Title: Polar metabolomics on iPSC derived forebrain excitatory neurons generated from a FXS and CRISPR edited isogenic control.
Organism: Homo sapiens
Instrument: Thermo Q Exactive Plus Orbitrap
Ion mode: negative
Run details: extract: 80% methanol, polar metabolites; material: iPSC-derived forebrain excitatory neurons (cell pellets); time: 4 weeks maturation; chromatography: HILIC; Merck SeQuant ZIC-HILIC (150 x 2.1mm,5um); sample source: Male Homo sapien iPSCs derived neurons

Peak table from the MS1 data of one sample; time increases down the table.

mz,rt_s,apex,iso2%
158.943,650,3.6e4,-
422.974,650,3.1e4,-
228.921,652,5.0e4,-
282.111,652,4.4e4,-
229.073,652,3.3e4,-
103.039,652,3.2e4,-
166.974,653,1.6e5,-
135.030,653,8.7e4,-
117.019,653,8.3e4,-
162.030,653,5.3e4,-
108.032,653,4.2e4,-
76.003,653,4.1e4,-
180.077,653,3.9e4,-
151.039,653,3.3e4,-
588.076,653,4.9e4,-
211.073,654,9.1e4,-
94.003,654,8.6e4,-
104.024,654,6.0e4,-
118.003,654,4.9e4,-
186.964,654,4.8e4,-
731.103,654,3.5e4,-
98.955,656,1.8e5,-
218.104,656,4.0e4,-
230.964,656,3.3e4,-
610.114,657,5.3e4,-
194.905,657,3.2e4,-
633.128,658,1.2e5,9
306.067,658,4.6e4,-
261.073,659,6.8e4,-
667.065,659,2.1e5,52
305.571,660,1.3e5,-
709.118,660,8.0e4,-
96.955,660,6.8e4,-
333.029,660,4.5e4,-
135.050,660,3.4e4,-
247.057,662,1.3e5,-
229.046,662,7.1e4,-
148.062,662,4.5e4,-
352.959,663,1.9e5,2
96.955,663,9.1e4,-
252.915,663,3.4e4,-
254.904,665,1.3e5,-
97.958,666,1.6e5,-
314.896,666,8.4e4,-
118.941,666,8.0e4,-
196.932,666,5.6e4,-
126.055,666,4.0e4,-
176.916,666,3.7e4,-
128.071,666,3.2e4,-
482.962,666,1.4e5,-
216.919,668,2.4e5,-
196.923,668,2.3e5,-
158.071,668,7.6e4,-
74.992,668,7.4e4,-
79.956,668,7.1e4,-
336.878,668,6.9e4,-
236.893,668,6.3e4,-
143.035,668,6.1e4,-
190.062,668,5.6e4,-
170.046,668,5.1e4,-
217.073,668,4.7e4,-
215.093,668,4.6e4,-
195.926,668,4.5e4,-
218.068,668,4.2e4,-
197.083,668,4.1e4,-
212.057,668,4.0e4,-
149.035,668,3.9e4,-
186.067,668,3.7e4,-
146.046,668,3.4e4,-
231.100,668,3.4e4,-
158.081,668,3.3e4,-
94.971,668,3.3e4,-
225.089,669,1.3e5,-
117.020,669,9.4e4,-
155.035,669,7.0e4,-
336.868,669,4.8e4,-
172.070,669,4.7e4,-
144.019,669,4.3e4,-
180.077,669,4.2e4,-
201.089,669,4.1e4,-
239.068,669,4.0e4,-
207.088,669,3.8e4,-
108.032,669,3.7e4,-
238.109,669,3.6e4,-
196.885,669,3.6e4,-
226.109,669,3.5e4,-
215.057,669,3.4e4,-
96.963,671,8.7e4,-
214.968,672,7.9e4,-
85.028,673,1.7e5,-
182.046,678,5.6e4,-
217.073,678,3.6e4,-
115.014,678,3.3e4,-
117.074,678,3.1e4,-
292.924,679,1.0e5,-
153.030,679,3.1e4,-
157.013,681,1.2e5,-
338.989,681,1.1e5,-
112.011,681,5.3e4,-
205.035,681,5.3e4,-
454.839,681,3.4e4,-
456.847,682,5.5e4,-
76.003,682,4.5e4,-
104.024,684,4.4e4,-
123.066,684,3.4e4,-
126.019,684,3.4e4,-
604.071,684,5.9e4,-
236.903,685,1.3e5,-
412.883,685,6.4e4,-
158.924,685,5.6e4,-
98.035,685,4.2e4,-
94.971,685,3.2e4,-
358.869,685,3.1e4,-
354.062,685,8.9e4,-
94.003,687,1.3e5,-
434.865,687,6.9e4,-
137.046,687,6.0e4,-
132.039,687,4.9e4,-
201.089,687,4.5e4,-
188.093,687,4.4e4,-
149.035,687,4.2e4,-
176.082,687,4.1e4,-
218.068,687,3.8e4,-
97.003,687,3.8e4,-
532.842,687,3.5e4,-
227.105,687,3.5e4,-
450.829,687,3.2e4,-
115.014,687,3.1e4,-
254.913,687,2.4e5,-
231.014,690,3.5e4,-
116.906,691,1.9e5,-
191.010,691,3.3e4,-
207.088,691,3.3e4,-
96.965,691,3.2e4,-
428.847,691,3.1e4,-
356.862,692,4.6e4,-
304.079,694,3.8e4,-
336.888,696,1.3e5,-
154.965,697,1.5e5,-
314.880,697,5.2e4,-
103.039,698,3.2e4,-
238.910,700,7.9e4,-
178.073,700,3.6e4,-
119.043,700,3.2e4,-
75.007,701,1.7e5,-
162.078,701,7.7e4,-
135.067,701,7.3e4,-
137.046,701,6.8e4,-
76.003,701,5.8e4,-
118.003,701,5.3e4,-
104.024,701,5.3e4,-
143.035,701,5.0e4,-
218.068,701,4.4e4,-
167.057,701,4.4e4,-
123.030,701,4.3e4,-
97.003,701,4.0e4,-
182.046,701,3.9e4,-
146.046,701,3.8e4,-
189.041,701,3.6e4,-
72.008,701,3.5e4,-
161.008,701,3.4e4,-
160.070,701,3.4e4,-
141.066,701,3.3e4,-
119.035,701,3.2e4,-
117.018,703,2.1e5,-
188.093,703,4.4e4,-
117.055,703,4.2e4,-
218.104,703,4.0e4,-
172.070,703,3.9e4,-
201.089,703,3.6e4,-
197.083,703,3.4e4,-
123.038,703,3.2e4,-
215.068,703,3.1e4,-
422.088,704,4.4e4,-
216.916,707,4.4e4,-
115.050,708,3.3e4,-
162.959,708,3.1e4,-
82.945,710,1.6e5,-
185.118,710,3.5e4,-
109.003,710,3.3e4,-
75.007,711,1.5e5,-
153.030,714,4.6e4,-
199.073,716,5.5e4,-
158.054,716,3.3e4,-
238.898,717,4.5e4,-
158.081,717,3.2e4,-
231.014,719,5.5e4,-
125.023,722,3.9e4,-
149.046,723,2.3e5,-
146.035,723,1.9e5,-
579.028,723,1.8e5,5
216.089,723,1.7e5,-
117.019,723,1.5e5,-
94.003,723,1.4e5,-
158.046,723,1.3e5,-
135.030,723,1.2e5,-
160.062,723,1.0e5,-
147.030,723,9.9e4,-
211.073,723,9.3e4,-
132.019,723,9.1e4,-
134.071,723,8.6e4,-
119.060,723,8.5e4,-
203.057,723,8.0e4,-
143.035,723,7.6e4,-
94.040,723,7.3e4,-
243.100,723,7.2e4,-
162.030,723,7.0e4,-
170.046,723,6.6e4,-
148.062,723,6.6e4,-
104.024,723,6.3e4,-
117.045,723,6.1e4,-
229.084,723,6.0e4,-
188.093,723,5.8e4,-
217.073,723,5.7e4,-
126.030,723,5.5e4,-
118.003,723,5.4e4,-
218.068,723,5.3e4,-
182.046,723,5.2e4,-
149.054,723,5.0e4,-
190.062,723,4.9e4,-
189.041,723,4.7e4,-
119.035,723,4.5e4,-
158.054,723,4.5e4,-
197.083,723,4.4e4,-
230.068,723,4.4e4,-
215.093,723,4.2e4,-
115.014,723,4.2e4,-
212.057,723,4.1e4,-
180.077,723,4.1e4,-
97.003,723,3.9e4,-
219.088,723,3.8e4,-
144.019,723,3.7e4,-
201.089,723,3.7e4,-
215.057,723,3.7e4,-
84.019,723,3.7e4,-
141.030,723,3.6e4,-
259.095,723,3.6e4,-
207.088,723,3.6e4,-
192.077,723,3.6e4,-
119.043,723,3.5e4,-
234.100,723,3.3e4,-
168.041,723,3.3e4,-
187.073,723,3.2e4,-
231.100,723,3.2e4,-
226.084,723,3.2e4,-
140.046,724,6.8e4,-
152.001,724,4.7e4,-
386.034,727,7.8e4,-
227.108,727,3.2e4,-
160.892,729,3.4e4,-
71.012,729,3.3e4,-
128.034,730,2.0e5,-
90.932,730,3.8e4,-
187.081,730,3.2e4,-
207.014,732,3.3e4,-
294.868,732,3.3e4,-
278.891,732,3.3e4,-
139.006,733,4.8e4,-
254.876,733,4.7e4,-
103.998,733,3.4e4,-
91.039,735,3.1e4,-
117.019,736,9.7e4,-
117.055,736,3.9e4,-
201.089,736,3.6e4,-
76.003,736,3.5e4,-
210.078,737,1.3e5,-
225.089,737,1.0e5,-
191.057,737,1.0e5,-
143.035,737,7.4e4,-
234.914,737,7.3e4,-
220.899,737,7.1e4,-
226.073,737,6.9e4,-
212.057,737,6.1e4,-
182.046,737,5.9e4,-
188.093,737,5.6e4,-
132.039,737,5.5e4,-
144.019,737,4.9e4,-
104.024,737,4.7e4,-
149.054,737,4.2e4,-
219.088,737,4.1e4,-
115.029,737,4.0e4,-
197.057,737,4.0e4,-
123.030,737,3.9e4,-
122.071,737,3.8e4,-
108.032,737,3.8e4,-
218.068,737,3.7e4,-
146.046,737,3.5e4,-
265.084,737,3.5e4,-
186.067,737,3.5e4,-
162.959,737,3.5e4,-
131.043,737,3.4e4,-
126.030,737,3.4e4,-
188.082,737,3.3e4,-
136.039,737,3.2e4,-
75.007,739,1.6e5,-
74.992,739,9.6e4,-
158.126,739,4.2e4,-
115.014,739,3.4e4,-
231.014,740,6.5e4,-
232.893,742,3.9e4,-
81.044,745,1.9e5,-
189.041,745,4.6e4,-
218.104,745,3.7e4,-
185.118,745,3.3e4,-
220.084,745,3.2e4,-
259.095,745,3.1e4,-
117.019,746,1.1e5,-
260.893,746,6.9e4,-
151.075,746,4.2e4,-
252.924,748,7.7e4,-
274.872,748,6.3e4,-
176.941,748,5.6e4,-
197.894,748,3.8e4,-
258.892,748,3.4e4,-
178.883,749,7.9e4,-
224.916,749,5.3e4,-
125.899,751,3.9e4,-
162.959,751,3.2e4,-
170.942,752,8.6e4,-
81.044,753,2.4e5,-
117.019,753,1.3e5,-
104.024,753,6.4e4,-
218.068,753,4.7e4,-
149.054,753,4.6e4,-
123.030,753,4.5e4,-
146.046,753,4.4e4,-
117.045,753,4.3e4,-
119.035,753,4.2e4,-
187.073,753,3.8e4,-
95.060,753,3.4e4,-
135.038,753,3.4e4,-
227.093,753,3.3e4,-
151.039,753,3.2e4,-
126.018,753,3.1e4,-
140.071,756,3.2e4,-
265.057,758,4.7e4,-
233.030,761,5.1e4,-
152.001,761,3.9e4,-
302.070,762,4.2e4,-
447.942,762,1.1e5,-
216.051,764,1.7e5,-
159.527,764,7.1e4,-
663.115,764,6.5e4,-
449.945,764,5.3e4,-
418.040,764,4.9e4,-
125.899,764,3.8e4,-
284.041,764,1.4e5,-
444.943,764,8.2e4,-
445.942,764,7.8e4,-
440.022,765,1.3e5,-
462.004,765,8.5e4,-
441.944,765,6.9e4,56
446.943,765,5.3e4,-
165.018,765,4.7e4,-
211.097,765,3.8e4,-
128.526,765,3.8e4,-
364.026,765,3.7e4,-
209.009,765,3.7e4,-
320.047,765,4.3e4,-
129.018,766,3.1e4,-
146.045,768,4.4e4,-
79.029,768,3.8e4,-
195.067,768,3.5e4,-
158.081,768,3.4e4,-
215.057,768,3.2e4,-
117.020,769,1.2e5,-
125.899,769,4.2e4,-
213.185,769,3.2e4,-
146.101,772,3.4e4,-
83.012,772,3.3e4,-
141.091,772,3.1e4,-
104.034,774,3.3e4,-
117.019,775,1.1e5,-
153.066,775,1.0e5,-
131.090,775,3.6e4,-
178.073,775,3.4e4,-
135.030,777,1.2e5,-
104.024,777,5.5e4,-
252.924,777,4.6e4,-
100.003,777,4.4e4,-
141.030,777,4.2e4,-
141.066,777,4.2e4,-
158.054,777,3.6e4,-
187.073,777,3.5e4,-
200.173,777,3.5e4,-
155.045,777,3.4e4,-
122.054,777,3.3e4,-
103.998,777,3.2e4,-
178.884,778,8.3e4,-
197.894,778,4.4e4,-
234.914,778,3.3e4,-
164.890,778,3.2e4,-
117.020,781,1.5e5,-
146.046,781,5.1e4,-
215.068,781,4.9e4,-
192.077,781,4.5e4,-
153.030,781,4.4e4,-
168.041,781,4.3e4,-
226.109,781,4.2e4,-
188.046,781,4.1e4,-
